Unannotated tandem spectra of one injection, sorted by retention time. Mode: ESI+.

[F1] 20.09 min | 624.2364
mz=147.0657 i=12.2
mz=149.0450 i=36.5
mz=167.0556 i=4.5
mz=184.0740 i=10.8
mz=207.0328 i=21.0
mz=209.0127 i=4.1
mz=221.0845 i=100.0
mz=225.0431 i=55.2
mz=239.0950 i=32.1
mz=281.0515 i=27.4
mz=295.1032 i=36.8
mz=299.0617 i=19.4
mz=355.0707 i=7.6
mz=369.1220 i=10.7

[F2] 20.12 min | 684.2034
mz=147.0658 i=7.9
mz=149.0450 i=27.6
mz=207.0325 i=10.0
mz=221.0846 i=43.7
mz=223.0643 i=5.4
mz=225.0432 i=26.8
mz=239.0955 i=15.1
mz=266.9994 i=7.1
mz=281.0514 i=17.7
mz=285.0100 i=16.9
mz=299.0620 i=10.9
mz=341.0180 i=100.0
mz=355.0704 i=65.5
mz=359.0289 i=69.8
mz=400.9849 i=15.3
mz=418.9966 i=4.1
mz=429.0888 i=39.4
mz=475.0028 i=7.0

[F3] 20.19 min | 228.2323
mz=97.0968 i=9.6
mz=102.0999 i=11.7
mz=128.0431 i=17.7
mz=128.9988 i=4.6
mz=145.1142 i=5.3
mz=154.9729 i=12.7
mz=158.1155 i=6.0
mz=164.1768 i=5.3
mz=167.9633 i=11.4
mz=169.1001 i=21.8
mz=170.1661 i=14.6
mz=173.1142 i=8.6
mz=175.2285 i=43.7
mz=186.1013 i=5.6
mz=192.0101 i=4.8
mz=193.1589 i=100.0
mz=211.2429 i=93.8

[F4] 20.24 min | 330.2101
mz=128.9534 i=26.6
mz=207.0630 i=13.1
mz=270.2437 i=25.2
mz=330.2128 i=100.0

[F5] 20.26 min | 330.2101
mz=99.0870 i=9.6
mz=130.1742 i=7.6
mz=149.0427 i=8.5
mz=164.1313 i=7.8
mz=190.0275 i=17.8
mz=253.0086 i=72.5
mz=254.2065 i=8.1
mz=254.9876 i=29.7
mz=270.1713 i=100.0
mz=271.1820 i=22.5
mz=274.1847 i=10.0
mz=281.0847 i=9.2
mz=286.2986 i=7.4
mz=294.2660 i=7.3
mz=295.2720 i=10.0
mz=311.7415 i=10.3
mz=312.3683 i=73.5
mz=313.1395 i=57.2

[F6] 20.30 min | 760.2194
mz=183.9919 i=100.0
mz=281.0055 i=65.6
mz=281.9929 i=25.1
mz=283.0114 i=42.8
mz=299.0735 i=22.7
mz=341.0706 i=14.5
mz=355.1989 i=14.2
mz=356.1176 i=9.2
mz=390.2158 i=9.7
mz=429.0972 i=35.1
mz=430.1076 i=27.5
mz=431.1191 i=38.4
mz=503.1733 i=30.8
mz=504.1544 i=48.3
mz=505.1453 i=82.3
mz=738.8583 i=7.7
mz=742.5576 i=8.0
mz=743.5121 i=22.0

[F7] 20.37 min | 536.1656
mz=147.0658 i=16.4
mz=149.0450 i=46.2
mz=167.0558 i=7.1
mz=221.0842 i=11.1
mz=223.0646 i=7.0
mz=225.0429 i=5.8
mz=281.0514 i=100.0
mz=299.0620 i=67.3
mz=326.9652 i=15.1
mz=341.0185 i=11.5
mz=344.9766 i=18.4
mz=359.0309 i=7.6
mz=415.0370 i=13.8

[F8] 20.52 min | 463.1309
mz=196.9586 i=7.1
mz=222.9630 i=4.8
mz=233.0343 i=4.3
mz=333.2551 i=6.0
mz=375.3413 i=4.3
mz=376.2653 i=4.1
mz=378.0157 i=4.7
mz=379.0481 i=6.2
mz=403.4452 i=18.2
mz=405.7925 i=6.6
mz=407.2644 i=5.0
mz=419.3181 i=4.7
mz=420.2263 i=6.6
mz=421.3264 i=11.0
mz=444.3736 i=18.2
mz=445.3614 i=100.0
mz=446.1600 i=52.3

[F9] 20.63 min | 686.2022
mz=149.0450 i=45.7
mz=221.0845 i=57.8
mz=223.0801 i=23.6
mz=225.0433 i=38.4
mz=255.2324 i=19.8
mz=281.0515 i=21.3
mz=285.0094 i=19.7
mz=341.0176 i=87.0
mz=342.0183 i=60.8
mz=343.0157 i=100.0
mz=355.0702 i=54.4
mz=356.0714 i=29.7
mz=357.0680 i=66.7
mz=359.0291 i=62.0
mz=360.0295 i=41.1
mz=361.0261 i=75.6
mz=429.0885 i=22.1
mz=431.0869 i=46.4

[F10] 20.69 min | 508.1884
mz=367.2788 i=100.0
mz=421.2892 i=33.3
mz=445.1503 i=13.1
mz=463.0064 i=23.7
mz=490.1761 i=13.5

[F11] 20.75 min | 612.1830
mz=149.0450 i=10.3
mz=221.0846 i=26.1
mz=222.0853 i=6.5
mz=223.0811 i=12.0
mz=239.0951 i=8.7
mz=266.9993 i=6.2
mz=281.0515 i=12.6
mz=282.0526 i=4.5
mz=283.0484 i=10.2
mz=285.0096 i=8.3
mz=287.0063 i=5.7
mz=299.0621 i=7.7
mz=301.0599 i=7.0
mz=355.0702 i=60.7
mz=356.0708 i=34.9
mz=357.0677 i=100.0
mz=402.9827 i=12.0
mz=417.0357 i=12.3

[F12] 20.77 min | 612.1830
mz=221.0744 i=4.9
mz=355.0894 i=56.8
mz=356.1202 i=36.6
mz=357.0854 i=100.0
mz=373.1801 i=5.7
mz=579.2499 i=8.1
mz=595.1373 i=12.4

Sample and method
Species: Homo sapiens
Instrument: LTQ Orbitrap Velos
This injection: material: Calu-3 2B4 cells; time: 0 hours; treatment: MERS-CoV delta16 mutant infection; method: lipidomics, positive mode
Data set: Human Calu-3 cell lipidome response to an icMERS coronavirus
